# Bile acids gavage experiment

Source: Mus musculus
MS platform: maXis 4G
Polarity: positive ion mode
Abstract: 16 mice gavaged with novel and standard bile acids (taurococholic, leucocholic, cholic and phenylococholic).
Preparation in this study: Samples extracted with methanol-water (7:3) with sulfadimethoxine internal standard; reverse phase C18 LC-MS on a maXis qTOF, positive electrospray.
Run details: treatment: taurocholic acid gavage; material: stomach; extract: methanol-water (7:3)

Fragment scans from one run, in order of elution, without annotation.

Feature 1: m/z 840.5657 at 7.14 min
msms <- data.frame(x = c(146.9835, 341.3080, 487.2766, 488.2798, 502.3195, 518.3155, 544.3429, 546.3497, 547.3511, 548.3621),
  abundance = c(155, 63, 292, 50, 51, 100, 85, 999, 169, 50))

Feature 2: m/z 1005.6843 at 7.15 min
msms <- data.frame(x = c(184.0740, 341.3023, 464.3121, 482.3232, 483.3265, 522.3513, 524.3682, 525.3719, 526.2882, 526.3759),
  abundance = c(529, 105, 47, 236, 59, 191, 999, 298, 87, 44))

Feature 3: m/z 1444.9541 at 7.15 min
msms <- data.frame(x = c(480.3427, 482.3211, 483.3255, 963.6415, 964.6453),
  abundance = c(63, 999, 247, 206, 108))

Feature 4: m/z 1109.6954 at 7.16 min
msms <- data.frame(x = c(504.3003, 544.3345, 545.3282, 546.3475, 574.3411, 592.3558, 610.3670, 611.3790, 628.3806, 629.3856),
  abundance = c(98, 286, 144, 99, 102, 303, 250, 96, 999, 395))

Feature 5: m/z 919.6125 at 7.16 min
msms <- data.frame(x = c(198.0485, 341.3033, 342.3087, 438.2942, 439.3064, 464.3203, 480.3385, 482.3206, 483.3215, 546.3510),
  abundance = c(70, 467, 88, 362, 114, 144, 76, 999, 262, 115))

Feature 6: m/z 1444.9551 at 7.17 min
msms <- data.frame(x = c(480.3456, 482.3215, 483.3251, 963.6390, 964.6459),
  abundance = c(47, 999, 221, 213, 111))

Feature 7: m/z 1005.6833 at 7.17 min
msms <- data.frame(x = c(184.0742, 341.3021, 464.3098, 482.3206, 483.3251, 522.3527, 523.3487, 524.3677, 525.3713, 526.2890),
  abundance = c(524, 238, 93, 586, 130, 298, 73, 999, 283, 137))

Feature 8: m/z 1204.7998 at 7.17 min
msms <- data.frame(x = c(464.3068, 482.3206, 483.3255, 484.3247, 504.3160, 723.3327, 963.6438, 964.6518, 965.6613),
  abundance = c(71, 999, 170, 112, 54, 44, 391, 102, 95))

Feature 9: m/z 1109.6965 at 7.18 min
msms <- data.frame(x = c(504.3074, 544.3406, 545.3381, 546.3422, 574.3527, 592.3556, 610.3708, 611.3779, 628.3782, 629.3778),
  abundance = c(126, 413, 235, 111, 113, 252, 204, 121, 999, 469))

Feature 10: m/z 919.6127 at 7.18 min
msms <- data.frame(x = c(104.1117, 341.3061, 342.3018, 438.2955, 464.3145, 465.3227, 482.3206, 483.3303, 546.3502, 547.3514),
  abundance = c(200, 682, 235, 547, 276, 154, 999, 364, 593, 340))

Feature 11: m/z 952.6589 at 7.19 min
msms <- data.frame(x = c(104.1108, 341.3082, 480.3393, 482.3246, 487.2831, 488.2735, 504.3044, 546.3482, 547.3575, 548.3570),
  abundance = c(156, 90, 53, 59, 128, 101, 79, 999, 219, 64))

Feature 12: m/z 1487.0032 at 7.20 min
msms <- data.frame(x = c(482.3130, 524.3684, 525.3722, 963.6262, 964.6510, 1005.6888, 1006.6905, 1007.6865, 1047.7428),
  abundance = c(80, 999, 273, 56, 41, 248, 165, 58, 42))

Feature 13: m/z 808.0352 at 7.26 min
msms <- data.frame(x = c(104.1109, 184.0739, 487.2788, 524.3694, 525.3651, 546.3521, 547.3514, 548.3577),
  abundance = c(104, 267, 79, 178, 54, 999, 280, 60))

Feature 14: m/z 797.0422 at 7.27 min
msms <- data.frame(x = c(104.1099, 184.0735, 487.2744, 524.3685, 525.3719, 546.3480, 547.3487),
  abundance = c(131, 83, 81, 706, 257, 999, 234))

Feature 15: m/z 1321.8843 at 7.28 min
msms <- data.frame(x = c(524.3705, 525.3759, 526.3768, 546.3420, 547.3062, 547.3613, 1047.7360, 1048.7371, 1070.7238, 1071.6886),
  abundance = c(999, 354, 117, 285, 66, 105, 346, 116, 97, 129))

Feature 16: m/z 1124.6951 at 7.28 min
msms <- data.frame(x = c(184.0749, 341.3056, 421.2645, 524.3691, 525.3710, 526.3097, 526.3757, 527.3139, 546.3566, 547.3541),
  abundance = c(47, 147, 47, 999, 290, 185, 45, 47, 124, 59))

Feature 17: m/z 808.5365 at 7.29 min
msms <- data.frame(x = c(104.1106, 105.1175, 184.0745, 185.0708, 524.3673, 525.3755, 546.3513, 547.3475, 548.3536, 806.5656),
  abundance = c(103, 82, 700, 54, 397, 178, 999, 228, 65, 73))

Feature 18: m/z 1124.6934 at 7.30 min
msms <- data.frame(x = c(104.1087, 106.0540, 341.3009, 421.2735, 508.2995, 524.3687, 525.3724, 526.3109, 527.3152, 546.3438),
  abundance = c(75, 103, 268, 86, 100, 999, 307, 508, 140, 132))

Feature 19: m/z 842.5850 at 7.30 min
msms <- data.frame(x = c(104.1105, 487.2771, 488.2832, 546.3505, 547.3531),
  abundance = c(293, 270, 80, 999, 157))

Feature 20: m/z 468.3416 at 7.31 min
msms <- data.frame(x = c(98.9861, 110.1133, 125.0043, 155.0111, 173.0214, 217.0103, 294.3133, 295.3187, 312.3221, 327.3339),
  abundance = c(368, 72, 75, 249, 75, 60, 999, 183, 72, 59))

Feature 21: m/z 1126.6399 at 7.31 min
msms <- data.frame(x = c(106.0520, 184.0752, 341.3030, 342.3061, 421.2675, 508.3018, 524.3708, 525.3684, 526.3113, 527.3113),
  abundance = c(93, 60, 437, 183, 261, 246, 999, 288, 836, 270))

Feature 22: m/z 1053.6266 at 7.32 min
msms <- data.frame(x = c(106.0540, 341.3033, 342.3066, 421.2675, 508.3005, 524.3685, 525.3720, 526.3116, 526.3748, 527.3134),
  abundance = c(74, 440, 109, 177, 212, 999, 482, 839, 99, 230))

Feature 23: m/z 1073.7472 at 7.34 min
msms <- data.frame(x = c(104.1115, 524.3670, 546.3508, 547.3551, 548.2952, 549.2935, 550.3839, 551.3858, 552.3898, 1073.7493),
  abundance = c(57, 273, 314, 82, 212, 56, 999, 256, 51, 122))

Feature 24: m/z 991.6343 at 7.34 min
msms <- data.frame(x = c(184.0729, 341.3001, 466.3265, 467.3307, 468.3347, 508.2998, 524.3688, 525.3733, 526.3123, 526.3745),
  abundance = c(44, 73, 999, 250, 57, 45, 802, 252, 133, 58))

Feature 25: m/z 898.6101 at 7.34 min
msms <- data.frame(x = c(104.1112, 487.2787, 488.2823, 546.3502, 547.3542, 548.2957, 548.3574),
  abundance = c(179, 216, 46, 999, 300, 104, 71))

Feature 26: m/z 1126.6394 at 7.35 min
msms <- data.frame(x = c(341.3029, 342.3075, 421.2698, 508.3105, 524.3674, 525.3732, 526.3126, 527.3124, 572.3637, 600.3990),
  abundance = c(504, 129, 221, 181, 533, 219, 999, 228, 87, 231))

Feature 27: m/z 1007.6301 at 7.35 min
msms <- data.frame(x = c(341.3046, 342.3053, 464.3123, 482.3236, 483.3269, 524.3691, 525.3664, 546.3516, 547.3512, 572.3746),
  abundance = c(361, 132, 310, 999, 172, 592, 252, 766, 209, 122))

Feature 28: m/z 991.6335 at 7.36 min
msms <- data.frame(x = c(341.3030, 448.3167, 466.3267, 467.3302, 468.3336, 524.3680, 525.3727, 526.3111, 526.3749),
  abundance = c(83, 45, 999, 256, 43, 707, 212, 113, 44))

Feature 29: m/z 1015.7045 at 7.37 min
msms <- data.frame(x = c(184.0761, 546.3510, 547.3475, 548.2938, 549.2976, 550.3840, 551.3864, 552.3849),
  abundance = c(60, 94, 49, 225, 82, 999, 270, 52))

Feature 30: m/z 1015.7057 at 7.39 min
msms <- data.frame(x = c(104.1104, 184.0732, 488.3084, 546.3549, 547.3554, 548.2936, 549.3019, 550.3832, 551.3855, 552.3918),
  abundance = c(118, 73, 100, 161, 63, 522, 160, 999, 276, 62))

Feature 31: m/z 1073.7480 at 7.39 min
msms <- data.frame(x = c(104.1123, 184.0735, 524.3610, 525.3811, 546.3495, 547.3513, 548.2934, 549.2965, 550.3833, 551.3875),
  abundance = c(63, 97, 149, 57, 534, 186, 533, 109, 999, 235))

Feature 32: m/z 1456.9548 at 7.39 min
msms <- data.frame(x = c(466.3266, 467.3290, 524.3699, 525.3479, 526.3132, 526.3522, 527.3124, 931.6459),
  abundance = c(999, 215, 261, 70, 159, 52, 46, 52))

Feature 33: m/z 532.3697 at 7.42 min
msms <- data.frame(x = c(86.1016, 104.1108, 341.3052, 342.3084, 343.3096, 344.3117, 471.2845, 473.2979, 474.3008, 532.3713),
  abundance = c(71, 451, 68, 88, 113, 65, 183, 999, 243, 232))

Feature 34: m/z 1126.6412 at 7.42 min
msms <- data.frame(x = c(106.0546, 341.3016, 342.3075, 421.2723, 508.3038, 524.3684, 525.3740, 526.3140, 527.3096, 528.3132),
  abundance = c(143, 318, 95, 111, 230, 278, 73, 999, 283, 66))

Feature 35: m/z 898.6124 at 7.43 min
msms <- data.frame(x = c(104.1114, 341.3037, 461.2606, 487.2756, 488.2853, 546.3485, 547.3547, 548.2933, 548.3465, 549.2951),
  abundance = c(160, 110, 124, 179, 60, 999, 279, 663, 71, 154))

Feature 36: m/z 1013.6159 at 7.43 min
msms <- data.frame(x = c(104.1111, 341.3099, 488.3132, 526.3157, 546.3092, 546.3474, 548.2924, 549.2996, 550.3843, 551.3838),
  abundance = c(113, 144, 126, 125, 88, 197, 999, 370, 537, 232))

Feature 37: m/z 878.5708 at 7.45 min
msms <- data.frame(x = c(106.0542, 155.0148, 341.3032, 342.3066, 354.2980, 421.2683, 508.3023, 526.3079, 527.3192, 530.3538),
  abundance = c(185, 87, 999, 230, 88, 312, 219, 384, 108, 221))

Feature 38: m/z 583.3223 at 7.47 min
msms <- data.frame(x = c(98.9891, 123.1214, 155.0110, 180.0759, 184.0747, 188.0953, 213.1257, 267.2705, 317.0649, 341.3057),
  abundance = c(228, 76, 999, 54, 78, 67, 57, 57, 58, 190))

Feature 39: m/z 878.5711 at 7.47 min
msms <- data.frame(x = c(155.0122, 260.0540, 341.3035, 342.3047, 421.2681, 422.2723, 471.2848, 508.3010, 526.3115, 530.3639),
  abundance = c(101, 126, 999, 242, 347, 96, 90, 179, 338, 192))

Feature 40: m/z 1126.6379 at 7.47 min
msms <- data.frame(x = c(106.0555, 341.3012, 342.3064, 421.2643, 508.3016, 524.3679, 525.3715, 526.3119, 527.3123, 528.3124),
  abundance = c(105, 398, 151, 151, 211, 295, 115, 999, 238, 95))

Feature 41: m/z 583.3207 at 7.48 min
msms <- data.frame(x = c(95.0910, 97.1056, 98.9893, 104.1112, 109.1064, 155.0134, 267.2639, 317.0576, 341.3007, 581.3454),
  abundance = c(180, 90, 322, 71, 75, 999, 175, 87, 139, 102))

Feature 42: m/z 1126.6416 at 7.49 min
msms <- data.frame(x = c(104.1098, 106.0534, 341.3051, 342.3061, 421.2722, 508.3027, 524.3654, 525.3732, 526.3133, 527.3113),
  abundance = c(86, 96, 540, 203, 193, 200, 431, 106, 999, 383))

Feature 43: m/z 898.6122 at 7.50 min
msms <- data.frame(x = c(104.1114, 341.2987, 461.2534, 487.2873, 488.2790, 546.3519, 547.3529, 548.2939, 548.3533, 549.2835),
  abundance = c(175, 60, 53, 75, 84, 999, 330, 511, 40, 97))

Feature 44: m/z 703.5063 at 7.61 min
msms <- data.frame(x = c(184.0732, 351.2502, 375.2484, 376.2499),
  abundance = c(255, 128, 999, 311))

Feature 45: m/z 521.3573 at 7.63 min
msms <- data.frame(x = c(104.1106, 184.0736, 258.1058, 341.3023, 387.1780, 506.3574),
  abundance = c(367, 999, 45, 53, 40, 67))

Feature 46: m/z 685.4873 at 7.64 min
msms <- data.frame(x = c(219.2099, 237.2212, 311.2552, 329.2723, 351.2487, 352.2500, 353.2517, 354.2561, 385.1838, 387.1810),
  abundance = c(128, 349, 191, 76, 570, 999, 739, 396, 305, 124))

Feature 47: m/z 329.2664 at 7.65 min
msms <- data.frame(x = c(91.0593, 93.0760, 95.0909, 97.0696, 107.0883, 109.1049, 121.1038, 135.1184, 149.1354, 219.2131),
  abundance = c(349, 311, 750, 284, 238, 213, 999, 782, 222, 201))

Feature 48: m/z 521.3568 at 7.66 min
msms <- data.frame(x = c(104.1116, 184.0744, 237.2205, 385.1886, 506.3579),
  abundance = c(187, 999, 52, 40, 108))

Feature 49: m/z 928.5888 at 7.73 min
msms <- data.frame(x = c(106.0533, 341.3024, 342.3103, 354.2917, 421.2669, 422.2729, 508.3005, 526.3148, 527.3116, 528.3230),
  abundance = c(93, 999, 187, 89, 365, 87, 283, 434, 189, 97))

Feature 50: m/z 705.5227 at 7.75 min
msms <- data.frame(x = c(184.0744, 351.2476, 352.2545, 377.2641, 378.2679),
  abundance = c(93, 710, 117, 999, 218))

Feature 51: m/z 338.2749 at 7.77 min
msms <- data.frame(x = c(81.0757, 91.0585, 93.0747, 95.0902, 105.0738, 107.0887, 109.1040, 121.1047, 133.1043, 147.1206),
  abundance = c(306, 412, 359, 999, 383, 154, 385, 123, 220, 115))

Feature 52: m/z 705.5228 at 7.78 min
msms <- data.frame(x = c(184.0732, 351.2489, 352.2510, 377.2650, 378.2672),
  abundance = c(155, 566, 166, 999, 154))

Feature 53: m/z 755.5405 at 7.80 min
msms <- data.frame(x = c(184.0737, 377.2648, 401.2642, 402.2671),
  abundance = c(335, 126, 999, 240))

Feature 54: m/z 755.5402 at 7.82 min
msms <- data.frame(x = c(184.0744, 377.2644, 378.2688, 401.2640, 402.2679, 403.2713),
  abundance = c(232, 250, 59, 999, 263, 40))

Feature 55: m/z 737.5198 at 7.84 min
msms <- data.frame(x = c(245.2243, 263.2360, 264.2391, 337.2694, 377.2646, 378.2686, 379.2716, 380.2754, 383.2483, 411.2000),
  abundance = c(96, 223, 63, 78, 586, 999, 801, 226, 44, 185))

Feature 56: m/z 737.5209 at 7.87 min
msms <- data.frame(x = c(245.2278, 263.2361, 337.2722, 377.2645, 378.2679, 379.2709, 380.2744, 411.2029, 412.2058, 413.2009),
  abundance = c(82, 238, 105, 591, 999, 778, 210, 168, 70, 101))

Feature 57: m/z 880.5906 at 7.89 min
msms <- data.frame(x = c(88.0448, 106.0545, 155.0107, 260.0496, 341.3033, 342.3091, 421.2721, 508.2991, 526.3080, 527.3160),
  abundance = c(83, 214, 95, 125, 999, 152, 346, 116, 337, 115))

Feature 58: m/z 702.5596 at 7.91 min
msms <- data.frame(x = c(184.0746, 347.1935, 348.1968, 348.2839, 349.2045, 349.2876, 350.2822, 377.2650, 378.2682),
  abundance = c(831, 853, 257, 999, 47, 194, 42, 829, 112))

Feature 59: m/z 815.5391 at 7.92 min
msms <- data.frame(x = c(184.0741, 185.0783, 377.2666, 461.2616, 462.2646, 463.2685),
  abundance = c(999, 60, 71, 903, 228, 64))

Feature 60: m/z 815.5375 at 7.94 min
msms <- data.frame(x = c(184.0746, 185.0780, 377.2633, 461.2618, 462.2680),
  abundance = c(999, 111, 61, 955, 210))
